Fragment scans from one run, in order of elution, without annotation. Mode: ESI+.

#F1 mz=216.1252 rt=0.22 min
strong (>30%): 162.9946 190.9886
medium (5-30%): 84.9598 126.9718 134.9983 144.9823 153.0069 163.9949 191.9902 192.9827

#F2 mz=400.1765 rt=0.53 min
strong (>30%): 120.0807 166.0865
medium (5-30%): 121.0832 133.0636 167.0897
weak (<5%): 149.0589

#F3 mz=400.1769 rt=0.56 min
strong (>30%): 120.0804 166.0863
medium (5-30%): 121.0829 133.0633 149.0613 167.0881
weak (<5%): 131.0490

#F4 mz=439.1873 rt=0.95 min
strong (>30%): 188.0706
medium (5-30%): 133.0667 146.0606 159.0903 189.0741 205.0975
weak (<5%): 206.1013

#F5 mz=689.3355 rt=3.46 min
strong (>30%): 215.1029 296.1600 314.1716 443.2144
medium (5-30%): 197.0927 201.1227 229.1172 268.1664 286.1784 315.1755

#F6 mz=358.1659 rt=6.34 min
strong (>30%): 149.0124 156.0351
medium (5-30%): 147.0307 158.9973 167.0223 177.0061 189.0085 228.0595 277.1379 335.1916

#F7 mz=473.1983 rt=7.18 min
strong (>30%): 473.1974
medium (5-30%): 154.9420 172.9511 190.9637 210.9707 228.9767 246.9864 311.1896 337.2017 455.1898

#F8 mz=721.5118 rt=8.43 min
strong (>30%): 721.5084
medium (5-30%): 148.9949 184.0746 603.4608
weak (<5%): 587.4539 597.4879

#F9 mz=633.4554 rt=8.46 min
strong (>30%): 633.4544
weak (<5%): 353.2670

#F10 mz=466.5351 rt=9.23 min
strong (>30%): 466.5346
medium (5-30%): 177.0902

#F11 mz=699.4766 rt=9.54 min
strong (>30%): 699.4733
medium (5-30%): 117.0902 313.2729 575.5058 576.5063 577.5157
weak (<5%): 83.0825 505.3416 563.3726 599.5079

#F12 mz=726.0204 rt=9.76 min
strong (>30%): 148.9966 337.1067 597.4877 598.4847 599.5029 601.5242 602.5214 603.5383 723.4910
medium (5-30%): 183.0412

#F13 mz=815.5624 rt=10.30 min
strong (>30%): 815.5586
medium (5-30%): 184.0716 313.2729 591.4938 689.6378
weak (<5%): 117.0902 389.2514 563.3807 592.4960 621.4184

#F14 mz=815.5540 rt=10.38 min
strong (>30%): 815.5622
medium (5-30%): 591.5042
weak (<5%): 115.0732 175.1316 184.0731 575.5052 599.5128 631.5612 679.4505 689.6417

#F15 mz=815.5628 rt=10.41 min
strong (>30%): 815.5643
medium (5-30%): 148.9967 184.0750 313.2743 591.4971 631.5641 674.6152 679.4666 689.6526

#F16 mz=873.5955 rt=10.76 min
strong (>30%): 873.6000
medium (5-30%): 389.2530 737.5066
weak (<5%): 117.0885 157.1022 186.1199 447.2921 505.3360 563.3733 795.5516

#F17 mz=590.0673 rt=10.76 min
strong (>30%): 590.0631
medium (5-30%): 505.3236 587.5438

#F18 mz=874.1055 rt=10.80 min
strong (>30%): 874.1006
medium (5-30%): 447.2953
weak (<5%): 186.1240 190.8990 203.0554 621.4223 679.4646 737.4896 795.5640 872.6050

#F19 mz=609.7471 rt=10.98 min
strong (>30%): 609.7466
weak (<5%): 203.0579 389.2516 447.2919 505.3279

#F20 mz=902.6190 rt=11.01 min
strong (>30%): 902.6195
weak (<5%): 99.0811 302.2065 389.2469 505.3398 563.3672 621.4258 679.4614 796.5364 900.6354

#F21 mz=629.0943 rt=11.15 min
strong (>30%): 629.0936
medium (5-30%): 467.3040
weak (<5%): 409.2751 467.8010 496.3291 505.3393 621.4094

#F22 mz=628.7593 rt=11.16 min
strong (>30%): 628.7593
medium (5-30%): 389.2498
weak (<5%): 380.2490 409.2751 409.7787 447.2925 467.3075 505.3486 563.3668

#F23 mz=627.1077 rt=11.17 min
strong (>30%): 389.2523 505.3329 624.0322
medium (5-30%): 190.9039 438.2917 467.3130 563.3851 621.4125 624.3936 625.0401

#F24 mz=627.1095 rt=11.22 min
strong (>30%): 624.0350
medium (5-30%): 117.0895 300.2893 389.2560 409.2720 438.2808 448.2878 505.3257 621.4221 623.0267

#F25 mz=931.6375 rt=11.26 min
strong (>30%): 931.6398
medium (5-30%): 767.4605
weak (<5%): 175.1347 186.1262 244.1736 389.2504 475.2915 564.3819 765.4933 768.4437

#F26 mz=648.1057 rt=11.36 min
strong (>30%): 648.1025
medium (5-30%): 496.3302 563.3861

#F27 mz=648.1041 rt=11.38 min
strong (>30%): 648.1074
medium (5-30%): 409.2669
weak (<5%): 389.2522 438.2926 447.2869 505.3340

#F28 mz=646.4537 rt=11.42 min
strong (>30%): 380.2469 409.2628 409.7686 438.7805 447.2965 496.8373 505.3385 621.4189

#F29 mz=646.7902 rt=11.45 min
strong (>30%): 117.0903 186.1261 371.2437 380.2477 389.2574 409.7682 447.2924 467.3099 496.3273 505.3437

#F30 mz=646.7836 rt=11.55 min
strong (>30%): 429.2801 447.2941 563.3651

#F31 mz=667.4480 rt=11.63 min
strong (>30%): 667.4492
medium (5-30%): 117.0896 505.3393 621.4148
weak (<5%): 447.2924 651.4451

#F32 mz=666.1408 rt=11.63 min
strong (>30%): 351.2191 394.2436 438.7855 447.2971 467.3184 663.4595

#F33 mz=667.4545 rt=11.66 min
strong (>30%): 667.4501
medium (5-30%): 651.4369
weak (<5%): 394.2438 417.2526 447.2855 452.7871 467.8238 475.2871 621.4129 649.4146

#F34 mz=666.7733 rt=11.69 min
strong (>30%): 666.7695
medium (5-30%): 117.0921 186.1292 409.2680 438.2859 447.2953 452.2731 505.3309 651.4396 651.7692

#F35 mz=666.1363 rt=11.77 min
strong (>30%): 117.0884 371.2390 380.2410 409.2637 438.2946 438.7906 447.2945 467.3039 621.4105 651.4439

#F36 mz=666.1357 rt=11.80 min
strong (>30%): 439.2097 495.2692 496.2692 551.3295 552.3337 607.3904
medium (5-30%): 440.2133 608.3997 663.4643 664.4581

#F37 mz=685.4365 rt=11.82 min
strong (>30%): 685.4365
weak (<5%): 496.2691

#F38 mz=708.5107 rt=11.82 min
strong (>30%): 495.2660 551.3304 552.3340 607.3914 608.3925 663.4523 664.4568
medium (5-30%): 496.2690 609.3931 665.4606

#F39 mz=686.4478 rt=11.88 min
strong (>30%): 686.4494
medium (5-30%): 417.2442 452.2861 568.3734
weak (<5%): 423.2690 475.2901 591.3654 670.7865 671.1156 671.4589

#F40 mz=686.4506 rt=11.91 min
strong (>30%): 686.4494
medium (5-30%): 452.2830 670.7839 671.1154
weak (<5%): 365.2229 423.2658 649.4066 671.4472 683.4344

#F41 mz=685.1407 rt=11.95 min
strong (>30%): 423.2693 467.3125 475.2872 481.3093 510.3210 591.3843 649.4159 670.7809 671.7794 683.4297

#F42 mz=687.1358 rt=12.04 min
strong (>30%): 687.1337
medium (5-30%): 685.4387
weak (<5%): 313.2047 389.2417 438.2889 447.2946 496.3318 505.3420 563.3766 679.4581

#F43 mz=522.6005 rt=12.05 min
strong (>30%): 522.5966
medium (5-30%): 520.5756
weak (<5%): 519.2668

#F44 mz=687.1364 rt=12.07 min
strong (>30%): 687.1353
medium (5-30%): 685.4388
weak (<5%): 380.2496 409.2687 438.2910 447.2969 467.8165 525.3461 621.4199 679.4626

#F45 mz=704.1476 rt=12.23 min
strong (>30%): 365.2266 389.2504 409.2648 452.2924 475.2889 481.2991 591.3749 690.1364 690.4597

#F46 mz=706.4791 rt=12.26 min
strong (>30%): 706.4857
medium (5-30%): 438.2880 591.3641 690.1367 690.4745
weak (<5%): 452.2799

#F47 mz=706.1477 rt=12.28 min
strong (>30%): 706.1458
medium (5-30%): 438.2828
weak (<5%): 475.2941 496.3216 496.8330

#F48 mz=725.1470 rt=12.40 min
strong (>30%): 725.1447
medium (5-30%): 148.9991 575.4962 597.4848 598.4995 685.4346 706.1461 721.4793 722.4878 723.4943

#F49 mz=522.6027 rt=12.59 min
strong (>30%): 522.5987
medium (5-30%): 520.5839
weak (<5%): 270.3155 381.3305 464.5315

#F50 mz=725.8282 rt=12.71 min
strong (>30%): 725.8309
medium (5-30%): 148.9982 525.8538 597.4852 685.4400 723.5024
weak (<5%): 438.2842 505.3356 599.4943 722.4941

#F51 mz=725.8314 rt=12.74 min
strong (>30%): 725.8326
medium (5-30%): 148.9983 351.2262 525.3550 575.5058 597.4806 685.4390 723.4907
weak (<5%): 467.3085 598.4960

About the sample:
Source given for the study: food metagenome
MS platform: maXis
Method: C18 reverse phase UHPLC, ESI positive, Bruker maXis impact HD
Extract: ethanol-water (19:1)
Material: Cucumber_raw
Setting: solid material, frozen
Food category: food_source_plant
Study: GFOP - Food - Beverage - Data set 1
